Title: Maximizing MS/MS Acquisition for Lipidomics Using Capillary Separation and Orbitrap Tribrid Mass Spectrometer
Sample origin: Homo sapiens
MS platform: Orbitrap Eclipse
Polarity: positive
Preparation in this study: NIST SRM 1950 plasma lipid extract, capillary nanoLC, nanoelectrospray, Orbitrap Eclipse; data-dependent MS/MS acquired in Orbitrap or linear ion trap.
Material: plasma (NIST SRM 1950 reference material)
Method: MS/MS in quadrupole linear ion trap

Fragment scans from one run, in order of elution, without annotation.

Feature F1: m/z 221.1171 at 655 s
73.0331:6 91.0130:6 148.9881:100 177.0580:7

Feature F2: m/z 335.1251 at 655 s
57.0120:27 80.9800:18 97.0861:19 101.0681:20 121.0831:100 122.0791:65 122.9390:36 148.8801:20 193.1751:18 202.0901:27 216.0181:28 240.8410:30 242.0510:62 243.0290:18

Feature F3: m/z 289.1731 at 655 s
56.9950:30 69.0440:12 81.0371:13 85.0721:11 86.1100:16 118.9680:11 123.0561:12 158.8551:87 169.0290:12 197.1810:21 203.0600:17 215.0590:100 270.2111:18 271.0331:14

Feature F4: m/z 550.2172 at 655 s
148.9210:43 221.0910:41 222.0491:67 222.9801:77 226.0060:46 227.0920:61 239.1190:100 239.9140:40 240.2240:38 241.0600:54 242.1230:48 297.1120:46 300.0670:34 300.9271:47

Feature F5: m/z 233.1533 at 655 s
56.9081:55 105.0830:48 119.0351:43 133.1510:61 135.1730:48 145.0150:41 159.0850:80 163.0360:58 173.0720:85 177.1540:41 187.1181:79 191.0610:44 205.0840:56 215.1040:100

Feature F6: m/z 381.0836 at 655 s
81.0810:8 123.0330:9 143.0030:8 165.0470:53 188.9961:9 193.1230:12 209.1180:8 217.0551:100 232.8070:7 233.1420:8 265.1020:7 293.3330:7 321.1830:7 363.1060:41

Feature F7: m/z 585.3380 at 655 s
81.0220:20 84.0620:14 123.1400:53 184.0770:61 202.1620:44 216.1740:96 254.8870:10 283.9881:60 284.3521:22 371.1641:100 385.0850:19 391.9651:14 485.3560:26 567.3970:18

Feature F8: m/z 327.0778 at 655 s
56.9780:7 72.9870:8 85.0891:18 91.0740:6 98.8840:20 101.9210:8 123.0171:8 143.0820:10 202.0770:16 221.1091:68 225.0560:22 226.9610:7 234.0830:8 239.0201:100

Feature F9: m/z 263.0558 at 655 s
56.9610:11 80.9350:10 95.0771:10 123.0331:9 133.1120:11 134.8840:11 160.9980:8 163.0040:24 163.9570:33 164.8310:8 165.1630:13 189.1210:9 221.1281:100 245.1111:11

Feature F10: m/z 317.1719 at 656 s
81.0040:24 85.0510:75 86.0371:21 102.0731:38 123.1080:24 143.1841:20 159.0190:22 185.1580:23 216.1360:34 217.1610:100 257.1281:30 271.1400:29 288.9780:21 299.2140:23

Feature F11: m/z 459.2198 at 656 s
73.0051:16 91.0741:14 119.0261:8 123.1421:9 148.9371:55 167.1090:53 221.1230:50 225.0520:100 226.9391:11 239.0161:78 281.1710:14 295.1170:21 299.0190:83 369.1591:12

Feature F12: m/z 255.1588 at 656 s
56.9281:70 59.9700:27 69.0460:30 82.9700:31 85.0580:19 107.0871:21 109.0970:31 109.9920:18 139.9810:18 150.0551:24 152.1161:46 195.0621:18 196.0611:100 238.0760:27

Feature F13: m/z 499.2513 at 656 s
84.0320:25 101.9710:52 123.1221:100 130.0910:34 184.1051:28 202.1710:54 216.1460:50 234.1870:24 284.7701:40 379.0280:27 392.3290:37 413.0240:48 414.7290:22 485.2570:27

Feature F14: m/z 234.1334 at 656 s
56.9670:100 109.0951:5 123.0730:8 179.1080:86 216.9580:5

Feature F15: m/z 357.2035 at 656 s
56.9801:26 72.9790:77 75.0360:19 90.9630:74 92.9720:22 123.1180:52 132.9730:16 143.0441:21 216.0931:25 250.1711:17 268.9500:18 271.0470:25 283.3170:30 286.9550:100

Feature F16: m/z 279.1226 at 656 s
57.0210:13 133.0330:4 148.9550:100 219.0291:4

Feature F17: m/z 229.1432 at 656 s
54.9921:65 66.9511:30 69.0420:74 80.9940:49 83.0610:43 87.9780:23 95.0330:63 96.0610:42 100.1220:100 108.0171:98 110.1230:27 114.0390:51 151.0730:28 183.1150:23

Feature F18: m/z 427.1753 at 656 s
56.9851:10 70.9830:14 139.1071:26 185.1171:26 203.0791:100

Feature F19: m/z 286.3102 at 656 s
112.0500:5 134.9821:15 171.0190:4 201.0990:100

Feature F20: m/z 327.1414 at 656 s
95.0460:9 98.9250:100 121.0250:7 123.0870:6 137.1100:7 152.0410:7 153.0330:22 174.9830:7 215.0070:11 228.0800:6 229.1371:9 233.0211:29 251.0280:19 309.1920:6

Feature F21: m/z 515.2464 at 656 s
102.0630:29 119.1210:45 122.9890:100 137.0700:46 176.9480:34 193.0330:31 195.0691:29 197.0500:31 211.0161:31 237.1420:56 253.1220:30 293.1160:47 385.0990:39 496.9410:33

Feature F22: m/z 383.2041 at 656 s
57.0180:31 94.9530:30 109.0931:93 121.0310:81 123.0051:100 164.9300:34 202.1171:38 202.8540:35 219.1350:49 251.0410:47 309.1290:73 323.2960:39 327.0421:30 365.2610:76

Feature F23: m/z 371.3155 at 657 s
73.0711:59 91.0270:58 101.0590:21 111.0211:28 123.0671:20 129.0271:20 130.1311:22 271.0850:18 285.0620:44 286.9961:100 302.9370:16 355.0440:27 356.9020:16 357.2560:27

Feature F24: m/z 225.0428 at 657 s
54.9251:100 56.9411:6 69.0760:8 72.9481:24 81.0570:4 83.0471:66 97.0450:4 107.0030:6 109.0670:8 121.0410:12 123.0150:8 135.1640:5 149.1101:4 171.0460:4

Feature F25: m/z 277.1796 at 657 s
56.9610:57 60.0151:46 123.0770:59 134.0320:41 171.0550:44 172.0690:54 176.0800:50 204.1490:80 222.1521:86 232.0741:68 234.9441:61 236.1471:100 243.1731:43 260.1511:55

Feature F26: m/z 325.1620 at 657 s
56.9091:100 81.0581:38 95.0620:51 97.0410:36 109.1110:51 121.0650:80 122.9990:87 163.0540:48 202.0600:62 249.2111:35 251.0850:42 265.1051:76 289.1341:44 307.1700:74

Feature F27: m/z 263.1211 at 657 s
95.0290:6 123.1350:7 135.1191:8 151.0630:6 162.9700:18 164.0011:23 164.9530:21 189.1580:6 203.0420:7 207.0451:6 217.2290:7 221.0680:100 245.0880:15 263.1241:81

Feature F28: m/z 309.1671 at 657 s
56.9490:22 59.0150:100 81.0340:7 109.0900:5 117.0810:11 121.0560:6 123.0500:52 137.1380:5 147.1110:5 235.1870:7 249.1050:7 263.2630:4 291.0500:5 309.1711:72

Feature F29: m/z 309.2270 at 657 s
56.9490:7 72.9211:16 90.9590:17 97.1040:4 123.0731:4 147.0181:6 221.0741:79 225.0480:40 226.9941:6 239.0600:100 251.1000:5 293.2020:5

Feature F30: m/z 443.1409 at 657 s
56.9530:6 71.0220:13 121.1411:5 139.0681:13 185.0591:29 203.0341:100 238.9410:4

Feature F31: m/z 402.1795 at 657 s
99.0841:33 148.9621:24 166.9660:22 171.1630:19 221.0520:50 222.1100:63 225.0400:90 226.0260:100 239.0010:50 239.9660:57 295.1040:31 296.0730:100 300.0521:40 314.0830:21

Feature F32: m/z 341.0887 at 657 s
54.9461:8 56.9560:5 57.9460:4 72.9881:79 91.0800:74 99.0330:37 123.0780:9 133.0500:15 137.1191:5 164.9890:6 177.0101:100 209.1230:5 295.0320:6 324.9141:29

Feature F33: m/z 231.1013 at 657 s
56.9310:7 101.0461:5 109.0641:7 111.1000:8 121.0570:5 133.1630:5 147.0631:6 170.0181:10 171.1590:5 175.0530:7 185.1190:100 203.1420:4 213.1490:6

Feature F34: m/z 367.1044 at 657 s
58.9111:7 123.0530:10 145.1860:4 202.0410:5 203.0901:100 244.0700:5 349.1100:4

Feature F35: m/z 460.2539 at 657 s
119.0590:51 149.0060:81 167.0010:77 167.9670:48 216.1081:86 221.0941:44 222.1080:64 225.1780:75 225.9720:87 239.0301:100 239.9621:88 246.1410:89 299.0360:73 299.9060:87

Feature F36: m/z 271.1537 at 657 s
56.9590:67 81.0941:24 83.0260:22 95.0971:30 109.0291:30 121.1330:23 123.0390:40 158.9560:100 169.0191:35 197.1670:44 201.1230:23 215.0540:32 229.2320:21 253.1940:21

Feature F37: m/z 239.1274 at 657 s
54.9141:11 56.9041:17 72.9901:35 83.0190:10 88.9850:17 90.9600:33 95.0511:12 104.9181:25 123.1260:16 137.1040:10 178.9841:15 193.1280:16 197.1151:12 221.0701:100

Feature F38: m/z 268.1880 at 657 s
55.0150:16 56.9360:55 58.9180:27 83.0871:26 95.1120:24 97.0970:19 117.0360:17 121.1460:20 123.0150:20 177.0180:14 198.2130:14 207.9901:17 226.1950:19 250.0370:100

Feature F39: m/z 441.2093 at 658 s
99.0670:100 123.0230:6 184.0240:5 202.0800:5 352.1350:41

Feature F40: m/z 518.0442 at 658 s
61.9571:100 123.1670:16 202.0881:16 217.0641:8 221.8510:12 225.0161:13 226.1951:12 239.0061:9 240.0860:8 285.1340:15 301.7610:11 313.8951:7 315.1731:9 334.7341:9

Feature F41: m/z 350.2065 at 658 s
81.0940:26 99.0690:28 118.9791:17 123.1670:51 133.0911:43 135.0740:19 143.1260:58 147.1001:28 148.0660:15 158.9991:29 171.0740:100 202.0600:56 216.1920:40 229.9481:21

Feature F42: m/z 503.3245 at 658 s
86.0840:68 121.0330:90 132.9630:25 149.0120:47 167.0021:51 202.1090:23 298.3190:24 299.0780:100 335.1500:24 344.9730:25 359.0751:24 409.1490:28 414.8630:26 467.2401:72

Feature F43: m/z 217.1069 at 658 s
76.9800:5 95.0780:100 104.9891:15 140.9660:26 158.9610:5

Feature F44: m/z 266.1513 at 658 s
58.9620:31 68.9891:37 80.8980:27 100.9910:24 111.1271:26 117.1370:31 135.1061:44 142.1850:27 163.8190:42 185.2081:22 222.0990:22 224.0930:100 231.0880:22 247.9820:45

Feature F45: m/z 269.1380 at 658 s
54.9041:34 55.9001:10 57.0251:36 80.9901:10 94.9950:8 97.0100:10 97.9160:11 99.0390:100 100.1380:55 138.0351:9 158.0540:22 172.0970:11 214.1441:12 252.1931:17

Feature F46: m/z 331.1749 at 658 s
54.9740:7 81.0851:10 91.0550:8 99.0420:100 107.9690:16 117.0071:6 121.0990:8 123.0630:6 148.9630:6 177.1370:6 228.9330:7 270.9710:14 295.1880:8 313.1340:9

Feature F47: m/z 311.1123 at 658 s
57.0270:8 72.9150:16 83.0950:4 91.0720:16 122.9940:4 147.0031:4 221.0251:81 223.0840:4 225.0850:35 226.9440:8 238.9971:100 251.1900:5 293.2360:5

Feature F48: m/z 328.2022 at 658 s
73.0100:8 81.0311:10 84.1000:8 85.0440:22 98.9830:22 102.0470:8 123.0780:22 202.1100:12 216.1460:11 221.0961:69 225.0860:27 228.1570:8 239.0410:100 310.1050:9

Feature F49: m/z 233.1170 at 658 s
56.9160:100 58.9320:32 69.0390:35 104.9331:36 121.0991:53 133.0050:41 135.1081:36 145.0890:37 147.1390:32 159.1830:39 163.0360:31 187.0960:84 191.0680:44 215.1010:88

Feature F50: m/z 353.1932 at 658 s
56.9210:16 68.9831:13 99.0340:52 99.9980:18 123.1530:21 164.9370:49 188.9960:100 211.9521:12 212.9101:11 221.2051:18 293.2290:13 295.0300:11 307.0410:15 335.1570:35

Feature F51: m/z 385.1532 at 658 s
72.9930:21 90.9920:24 148.9491:23 167.0030:19 221.0180:17 223.0510:38 225.0311:65 226.0220:34 227.0290:100 229.0440:17 239.0871:30 241.0421:45 297.3050:17 301.0700:33

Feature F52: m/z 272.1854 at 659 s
57.0260:19 57.9251:17 80.9610:9 83.1050:9 100.1171:13 104.1020:24 109.0700:12 115.0210:9 140.0530:10 195.0950:100 200.9680:13 229.8961:12 254.1370:63 255.0300:28

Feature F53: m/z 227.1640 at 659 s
54.9551:100 56.9851:4 72.9621:17 83.0770:54 95.0991:5 121.0740:5

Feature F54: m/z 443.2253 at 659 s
72.9840:10 91.0080:7 123.0141:8 133.0250:16 149.0311:22 167.0300:19 221.1230:60 237.1590:9 239.0470:100 285.1151:13 299.0381:25 355.0250:16 383.0280:5 425.2341:6

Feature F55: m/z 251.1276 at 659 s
58.9641:100 95.0101:13 98.9850:27 105.0450:6 107.0110:6 109.1480:5 117.0190:4 120.0310:10 123.1030:6 148.9430:33 152.9921:5 163.0401:5 174.9861:5 233.1070:17

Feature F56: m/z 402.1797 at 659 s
57.0380:54 149.1120:44 222.0960:40 223.0561:62 224.0990:47 225.1960:48 225.8700:59 227.0060:100 227.9821:65 241.0110:57 241.9590:45 297.1521:53 298.0750:94 387.0981:61

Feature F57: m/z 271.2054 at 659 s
56.9941:98 69.0930:27 80.9410:26 95.0620:41 99.0360:31 123.0240:35 142.0330:53 147.0100:28 159.0580:94 169.0420:37 197.0831:45 215.1510:36 228.9890:100 253.2180:33

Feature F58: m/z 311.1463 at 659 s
56.9990:6 69.0631:5 72.9120:22 91.0530:21 95.0140:4 123.1480:6 147.1180:7 221.0331:81 224.9921:47 227.1950:5 239.0311:100 251.2180:9 275.0670:5 293.1980:6

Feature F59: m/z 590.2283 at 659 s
88.0551:13 141.9860:100 311.1851:4

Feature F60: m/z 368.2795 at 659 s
56.9370:5 58.9550:22 59.9411:18 84.9901:73 101.0041:68 122.9731:10 144.1390:5 145.1590:5 189.0670:11 203.1910:15 204.0580:16 226.9151:5 308.0450:10 368.2810:100

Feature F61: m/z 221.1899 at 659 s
57.0430:9 73.0001:100 91.0171:99 95.0430:8 104.9930:5 137.0930:11 161.0450:10 165.0141:10 179.0800:12 207.0641:4 221.1871:65

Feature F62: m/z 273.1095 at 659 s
56.9150:25 81.0660:20 95.0551:26 108.9980:24 158.8900:20 161.1440:30 163.0190:24 175.1931:23 197.1111:27 199.1680:21 213.2630:21 215.0160:27 227.0500:26 255.0910:100

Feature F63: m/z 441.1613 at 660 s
99.0950:100 123.0770:13 133.0401:4 184.0430:7 352.0490:33

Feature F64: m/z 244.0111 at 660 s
55.0440:79 73.0090:24 81.1150:7 82.9970:100 84.9190:12 95.0260:6 102.9940:6 112.0100:8 144.0970:7 160.0820:28 180.1691:16 215.9541:13 225.8181:6 226.2570:21

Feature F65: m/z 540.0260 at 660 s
80.9510:57 111.0960:37 183.9810:40 202.0740:83 215.9431:77 227.0480:48 234.2070:43 298.9360:43 299.8570:41 301.0180:100 302.9470:99 363.9260:41 507.1371:57 522.2441:100

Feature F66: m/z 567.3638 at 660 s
84.0390:21 123.1640:16 202.0450:45 284.2280:38 297.7310:12 415.4660:11 425.9320:27 426.2760:21 476.7910:11 485.2621:100 518.5941:12 526.3900:82 540.5231:12 549.2621:17

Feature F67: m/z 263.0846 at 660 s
56.9561:9 80.9860:9 109.0930:8 112.8780:7 161.0390:7 162.9920:17 164.0831:23 165.0851:34 175.1700:7 204.9920:8 221.0340:100 235.0180:11 244.8420:7 245.2060:8

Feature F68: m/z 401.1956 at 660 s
56.8920:6 81.0500:6 105.0810:56 119.0360:100 121.1320:5 123.0450:18 133.1270:6 162.0190:5 181.0940:5 197.0860:6 216.1030:5 227.2130:8 322.9911:9 383.2900:5

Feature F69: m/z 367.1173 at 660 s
58.9890:8 84.9270:6 123.0260:8 165.0530:5 202.1430:4 202.9901:100 226.0650:13 244.0250:25 307.1010:5

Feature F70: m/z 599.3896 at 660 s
84.0491:23 102.0290:49 122.9990:78 166.1310:28 184.0520:100 202.1221:37 216.1471:99 285.0471:35 297.9561:33 298.2820:93 302.0921:44 385.1470:31 385.4521:44 499.2751:44

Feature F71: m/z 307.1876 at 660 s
56.9331:6 82.9980:6 85.0700:6 99.0610:7 121.0510:57 123.0990:9 145.0500:6 148.9860:7 163.1751:6 165.0180:10 213.0340:22 247.2311:8 289.3150:7 307.1901:100

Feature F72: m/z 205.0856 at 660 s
149.9640:7 164.0440:42 164.9881:100 178.0091:5

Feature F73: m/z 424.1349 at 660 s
56.9450:8 81.0881:8 99.0200:100 102.0751:12 120.9361:8 123.1160:15 143.0251:9 156.0091:6 202.0720:29 215.9841:9 317.2291:6 324.2780:9 385.3681:8 406.1490:11

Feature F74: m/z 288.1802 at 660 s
57.0030:26 74.0450:20 83.0720:15 84.9530:18 123.0841:14 134.9690:14 147.0390:14 149.0751:15 159.0540:100 201.9810:28 203.0330:36 215.0570:75 225.0221:20 269.9471:17

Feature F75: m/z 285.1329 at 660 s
56.9140:35 66.9420:40 81.0620:38 84.0730:100 85.0580:35 88.0851:37 95.0890:44 99.0220:94 142.0580:41 143.0280:62 144.0490:63 159.9320:60 202.0220:38 268.8920:71

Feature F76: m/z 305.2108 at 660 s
68.9680:14 80.9940:11 107.0521:13 108.9920:10 111.0830:19 119.1281:10 121.0020:14 135.1350:10 149.1020:11 164.0361:100 217.1870:12 245.0261:11 269.1400:9 287.1040:18

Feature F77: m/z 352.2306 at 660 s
54.9950:8 57.8980:4 81.0131:7 99.0571:100 100.9990:7 102.1250:5 123.0250:19 140.0711:6 171.0951:5 172.9680:4 184.1260:6 202.0670:11 212.0320:20

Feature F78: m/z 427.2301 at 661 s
57.0541:9 71.0230:15 121.0891:12 139.0961:27 185.2180:24 203.1071:100

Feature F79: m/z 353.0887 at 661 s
54.9060:8 57.0870:10 99.0200:30 100.0230:17 107.0590:10 109.0560:10 121.1501:8 123.0301:18 165.0410:29 189.1500:100 221.1310:9 293.0361:10 306.9600:8 335.1620:18

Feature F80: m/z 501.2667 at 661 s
58.9551:35 74.1011:19 102.0800:42 123.1460:100 130.0480:21 133.0010:19 136.9900:20 181.0671:18 196.8721:26 237.1001:23 255.0500:47 279.2021:19 295.0360:20 483.3560:25

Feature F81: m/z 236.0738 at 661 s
55.9361:12 56.9410:89 57.9480:50 77.0180:9 95.0291:66 103.9600:28 104.9420:13 140.9740:73 149.1881:9 158.8450:11 178.9830:28 180.1971:94 218.2390:15 219.0441:100

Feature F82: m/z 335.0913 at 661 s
57.0370:5 80.9470:8 84.0391:9 84.9960:8 102.1160:11 121.0250:100 123.0800:16 142.9600:5 148.9280:24 183.9400:6 202.1980:10 203.0940:6 241.0791:68 275.1190:6

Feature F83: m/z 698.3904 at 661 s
102.0850:35 149.0040:26 167.0110:35 221.1050:74 225.1060:80 227.0171:12 239.1241:100 295.0991:59 299.0700:64 313.0320:13 369.0800:48 498.2770:14 598.2670:11 698.3930:54

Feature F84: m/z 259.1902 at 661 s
57.0270:51 95.0590:66 99.0941:41 111.1100:100 123.0130:48 129.1000:62 156.9731:66 159.0440:88 174.9721:45 202.9211:54 213.0990:79 215.0380:57 240.8790:42 241.1900:54

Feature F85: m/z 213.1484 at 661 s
54.9090:69 56.9341:54 69.0190:100 80.9050:41 83.0351:41 95.0330:52 121.0431:57 125.0460:46 131.0110:63 138.9260:53 141.0110:46 157.0210:80 171.0470:50 185.0941:56

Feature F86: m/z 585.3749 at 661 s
102.1391:37 123.1520:48 133.0771:11 184.1690:42 202.0850:35 216.1470:100 221.0600:10 284.1470:34 324.3890:27 371.2130:61 385.3271:43 413.4241:13 428.5220:11 434.4270:14

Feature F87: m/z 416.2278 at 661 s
119.0721:100 120.0851:57 123.0350:5 202.0621:8 216.1530:12 346.0271:4

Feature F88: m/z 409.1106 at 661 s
123.1120:22 133.0880:11 164.9871:15 177.0691:12 202.1741:14 229.0250:100 231.2030:11 245.0531:10 271.0480:94 277.1580:14 335.1400:11 349.2580:23 350.9831:16 381.1221:10

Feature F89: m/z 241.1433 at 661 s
54.9471:54 56.9330:74 69.0360:100 71.0650:47 81.0171:50 93.0970:54 97.0041:55 105.0210:86 111.0921:72 124.9981:47 141.0130:89 168.0580:47 213.1080:65 223.0610:93

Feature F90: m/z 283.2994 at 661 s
54.9061:11 88.0400:38 142.0921:100

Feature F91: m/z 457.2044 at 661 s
102.0170:55 119.1500:35 123.0560:100 136.9371:45 181.1091:26 200.0750:26 234.0150:23 257.1510:37 302.1320:22 334.6720:28 335.0800:41 371.2470:34 421.2591:27 439.1230:39
